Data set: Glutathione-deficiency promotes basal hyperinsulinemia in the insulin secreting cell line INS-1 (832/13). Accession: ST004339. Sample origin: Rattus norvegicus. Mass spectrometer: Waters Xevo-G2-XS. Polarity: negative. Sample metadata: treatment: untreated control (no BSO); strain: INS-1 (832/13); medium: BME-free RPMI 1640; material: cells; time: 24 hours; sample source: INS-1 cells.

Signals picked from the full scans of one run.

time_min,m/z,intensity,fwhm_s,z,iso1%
4.36,1140.761,8.2e3,3,-,-
4.36,800.785,8.0e3,5,-,-
4.36,1052.691,7.5e3,6,1,27
4.36,1158.718,7.0e3,4,1,31
4.36,976.777,6.8e3,4,1,29
4.36,1148.671,6.7e3,6,1,31
4.36,408.873,6.2e3,7,-,-
4.36,898.761,5.9e3,4,-,-
4.37,984.740,1.7e4,5,1,19
4.37,918.761,8.1e3,5,-,-
4.37,1060.737,6.8e3,5,1,31
4.37,687.814,6.1e3,6,-,-
4.38,442.974,1.2e4,3,-,-
4.38,835.883,6.7e3,3,-,-
4.38,858.730,5.8e3,6,-,-
4.38,218.103,9.2e4,7,1,9
4.38,735.906,3.0e4,3,1,17
4.38,316.080,2.6e4,6,-,-
4.38,574.817,5.9e3,8,-,-
4.39,637.927,3.6e4,3,1,17
4.39,819.866,8.1e3,3,-,-
4.40,427.957,3.8e4,3,-,-
4.40,525.935,3.6e4,3,1,13
4.40,343.998,3.5e4,3,1,9
4.40,623.912,1.9e4,3,-,-
4.40,721.890,1.8e4,3,-,-
4.40,723.888,8.4e3,3,-,-
4.40,625.908,7.7e3,3,-,-
4.40,971.797,6.6e3,3,-,-
4.40,707.874,5.8e3,3,-,-
4.40,429.956,9.4e3,3,-,-
4.40,329.981,9.4e3,3,-,-
4.40,511.920,7.7e3,3,-,-
4.40,957.781,6.1e3,3,-,-
4.41,531.003,1.9e4,3,1,18
4.41,628.976,1.3e4,3,1,19
4.41,513.044,7.6e3,3,-,-
4.41,413.940,6.9e3,3,-,-
4.41,614.963,7.8e3,2,1,25
4.42,405.108,1.8e4,3,1,19
4.42,230.047,1.2e4,2,-,-
4.42,516.987,1.0e4,2,1,16
4.42,336.051,8.8e4,4,-,-
4.42,299.137,1.6e4,3,1,12
4.42,335.382,1.3e4,2,-,-
4.42,340.066,1.0e4,3,-,-
4.42,620.034,7.8e3,2,1,22
4.43,319.081,3.7e4,3,-,-
4.43,251.068,2.0e4,5,-,-
4.43,251.071,2.2e4,3,-,-
4.43,301.121,7.5e3,3,-,-
4.44,351.077,5.9e3,4,1,21
4.44,216.031,1.0e4,3,-,-
4.45,168.033,8.9e3,3,-,-
4.46,201.025,2.9e4,15,-,-
4.47,248.993,1.5e4,3,1,9
4.47,221.976,7.8e3,7,-,-
4.48,139.983,7.0e3,6,-,-
4.49,333.051,1.2e4,3,1,11
4.49,181.994,8.6e3,5,-,-
4.51,302.035,1.6e4,5,1,21
4.51,146.045,4.0e4,4,-,-
4.51,102.018,1.0e4,7,1,5
4.52,212.223,1.5e4,29,-,-
4.52,255.232,7.2e3,9,-,-
4.52,214.070,1.6e4,15,-,-
4.53,455.184,1.1e4,6,1,28
4.53,190.036,8.7e3,9,-,-
4.53,329.134,7.1e3,5,1,19
4.53,253.061,6.6e3,3,-,-
4.53,209.092,6.4e3,4,-,-
4.54,179.995,5.7e3,4,-,-
4.54,262.094,7.3e3,4,-,-
4.55,248.973,1.0e4,3,-,-
4.57,323.043,6.1e3,2,-,-
4.57,307.084,3.1e4,3,-,-
4.57,383.064,2.4e4,3,-,-
4.57,281.106,1.8e4,4,-,-
4.57,349.090,7.7e3,4,-,-
4.58,277.073,1.6e4,2,-,-
4.58,349.094,9.5e3,3,-,-
4.58,306.087,7.2e3,3,-,-
4.58,367.456,6.7e3,2,-,-
4.59,215.033,6.0e4,4,1,6
4.59,328.044,1.9e4,2,-,-
4.60,460.140,1.1e4,3,1,24
4.60,558.178,8.6e3,3,1,30
4.60,473.119,8.0e3,3,-,-
4.60,237.090,7.7e3,2,1,21
4.60,396.005,1.2e4,1,1,22
4.60,514.172,1.1e4,2,1,26
4.60,531.178,9.2e3,3,1,28
4.60,278.100,7.4e3,3,-,-
4.61,164.071,7.6e4,3,1,9
4.61,286.058,1.4e4,2,-,-
4.61,487.141,7.7e3,3,1,25
4.61,629.218,5.8e3,2,1,31
4.61,326.123,4.3e4,3,1,15
4.61,236.092,2.9e4,3,-,-
4.62,125.008,8.0e4,4,-,-
